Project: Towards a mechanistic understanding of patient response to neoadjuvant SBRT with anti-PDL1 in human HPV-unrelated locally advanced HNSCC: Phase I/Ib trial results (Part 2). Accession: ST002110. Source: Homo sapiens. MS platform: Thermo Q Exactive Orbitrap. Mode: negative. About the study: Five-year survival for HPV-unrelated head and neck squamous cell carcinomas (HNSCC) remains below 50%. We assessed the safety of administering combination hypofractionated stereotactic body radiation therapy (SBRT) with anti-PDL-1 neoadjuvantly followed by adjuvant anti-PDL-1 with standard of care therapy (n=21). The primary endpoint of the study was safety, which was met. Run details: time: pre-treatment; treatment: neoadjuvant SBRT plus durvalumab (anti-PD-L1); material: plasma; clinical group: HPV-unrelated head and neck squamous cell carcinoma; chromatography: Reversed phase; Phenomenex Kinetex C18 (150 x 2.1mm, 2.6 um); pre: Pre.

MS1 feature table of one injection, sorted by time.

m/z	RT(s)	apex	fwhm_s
119.946	100	1.2e4	11
114.029	100	1.1e4	50
214.948	100	1.1e4	5
130.956	100	8.4e3	3
248.960	100	8.2e3	4
167.045	100	7.7e3	46
101.974	100	7.6e3	37
344.005	100	7.6e3	3
147.920	100	7.5e3	20
171.040	100	7.0e3	21
203.022	100	6.8e3	13
232.921	100	6.3e3	12
102.063	100	6.2e3	15
127.995	100	5.9e3	7
107.925	100	5.9e3	2
228.963	100	5.4e3	3
83.049	100	5.4e3	3
129.974	100	5.3e3	4
68.994	100	4.8e3	6
104.952	101	2.4e4	14
128.045	101	1.5e4	38
194.923	101	1.0e4	28
171.076	101	8.1e3	9
128.009	101	6.6e3	17
173.496	101	6.0e3	3
270.975	101	5.6e3	3
211.882	101	5.3e3	10
234.923	101	4.8e3	3
126.038	101	4.3e3	4
192.964	101	6.6e3	11
167.056	101	5.6e3	17
146.964	102	1.3e4	11
173.056	102	6.4e3	10
159.030	102	6.6e3	8
207.945	102	5.5e3	3
178.948	102	8.4e3	12
134.046	103	7.0e4	2
130.086	103	3.1e4	4
227.916	103	1.5e4	40
95.024	103	1.8e5	51
263.104	103	1.7e5	2
72.008	103	1.2e5	44
107.024	103	1.2e5	53
125.034	103	1.0e5	52
131.070	103	7.6e4	2
128.958	103	6.5e4	8
101.034	103	5.3e4	51
180.066	103	5.1e4	2
164.045	103	3.9e4	14
110.023	103	3.3e4	55
215.092	103	3.2e4	4
183.066	103	2.5e4	2
141.054	103	2.2e4	7
145.061	103	1.9e4	2
84.019	103	1.8e4	22
204.066	104	1.7e5	2
136.050	104	1.6e5	13
123.055	104	1.5e5	7
424.198	104	1.4e5	2
143.106	104	1.4e5	22
101.059	104	1.4e5	28
122.035	104	1.3e5	53
116.049	104	1.2e5	2
165.018	104	1.1e5	2
186.113	104	1.0e5	2
363.166	104	9.8e4	1
298.807	104	9.6e4	53
142.065	104	8.6e4	2
100.039	104	7.7e4	23
199.097	104	7.3e4	6
160.934	104	7.2e4	2
189.112	104	7.2e4	3
98.034	104	6.0e4	3
185.081	104	5.7e4	6
137.034	104	5.7e4	51
140.045	104	5.6e4	46
115.919	104	5.2e4	7
229.108	104	4.7e4	3
71.012	104	4.6e4	58
114.933	104	4.3e4	25
100.932	104	4.1e4	2
139.050	104	3.7e4	23
142.050	104	3.7e4	3
140.985	104	3.6e4	46
112.039	104	3.5e4	23
92.973	104	3.5e4	27
273.134	104	3.0e4	5
166.061	104	3.0e4	8
94.028	104	2.9e4	3
163.039	104	2.9e4	3
170.081	104	2.8e4	2
144.044	104	2.8e4	3
127.039	104	2.7e4	18
244.931	104	2.6e4	32
231.937	104	2.6e4	2
193.050	104	2.6e4	2
144.922	104	2.5e4	2
79.029	104	2.4e4	16
199.170	104	2.2e4	20
158.126	104	2.0e4	21
193.072	104	1.9e4	3
161.046	104	1.8e4	10
207.926	104	1.8e4	8
99.924	104	1.7e4	22
259.118	104	1.7e4	3
239.092	104	1.6e4	2
135.030	104	1.5e4	12
119.060	104	1.5e4	3
140.034	104	1.4e4	17
111.007	104	1.3e4	7
143.070	104	1.8e5	2
130.065	104	1.6e5	2
541.265	104	1.6e5	1
129.091	104	1.2e5	18
117.927	104	1.1e5	23
148.050	104	1.1e5	3
213.997	104	8.3e4	1
163.061	104	8.1e4	3
325.249	104	7.3e4	2
171.138	104	7.3e4	27
87.018	104	5.8e4	53
242.139	104	5.1e4	2
227.092	104	4.8e4	4
345.155	104	4.6e4	1
65.997	104	3.9e4	53
118.925	104	3.3e4	3
151.050	104	3.2e4	11
135.055	104	2.8e4	3
111.055	104	2.7e4	5
156.065	104	2.5e4	4
146.035	104	2.4e4	5
166.050	104	2.2e4	2
139.075	104	1.8e4	2
84.021	104	1.8e4	7
138.018	104	1.5e4	7
110.035	105	1.7e5	4
190.948	105	1.7e5	1
539.249	105	1.4e5	1
82.040	105	1.3e5	15
105.044	105	9.6e4	6
243.123	105	8.6e4	3
162.066	105	4.9e4	3
248.973	105	4.9e4	2
104.024	105	3.8e4	3
122.023	105	3.0e4	20
134.024	105	2.3e4	2
112.014	105	2.0e4	33
327.145	105	2.0e4	2
142.040	105	1.9e4	7
126.055	105	1.9e4	12
202.073	105	1.8e4	4
201.077	105	1.8e4	6
108.044	105	1.6e4	7
139.039	105	1.3e4	4
151.039	105	1.7e5	2
79.955	105	1.6e5	2
155.070	105	1.5e5	2
158.977	105	1.4e5	11
624.339	105	1.2e5	2
258.171	105	1.0e5	2
146.960	105	1.0e5	3
528.263	105	9.0e4	2
164.926	105	7.3e4	6
145.086	105	6.6e4	6
311.160	105	6.6e4	2
201.025	105	6.5e4	10
245.139	105	6.0e4	3
525.270	105	5.8e4	2
385.169	105	5.3e4	2
241.108	105	4.6e4	2
198.113	105	4.5e4	2
116.024	105	4.4e4	3
197.081	105	4.1e4	4
181.086	105	3.7e4	4
329.160	105	3.6e4	2
227.041	105	3.5e4	2
303.145	105	3.4e4	2
127.075	105	3.3e4	8
294.812	105	2.9e4	20
167.019	105	2.9e4	3
165.055	105	2.8e4	7
285.134	105	2.8e4	6
125.096	105	2.8e4	2
242.943	105	2.8e4	8
141.066	105	2.8e4	3
166.923	105	2.6e4	4
160.953	105	2.4e4	17
227.201	105	2.4e4	9
509.238	105	2.4e4	3
301.166	105	2.2e4	6
299.150	105	2.2e4	5
67.029	105	2.1e4	4
123.044	105	2.1e4	3
267.124	105	1.5e4	8
200.128	105	1.7e5	2
192.082	105	1.0e5	2
415.197	105	7.5e4	2
384.250	105	6.7e4	2
261.134	105	5.6e4	3
283.119	105	4.6e4	4
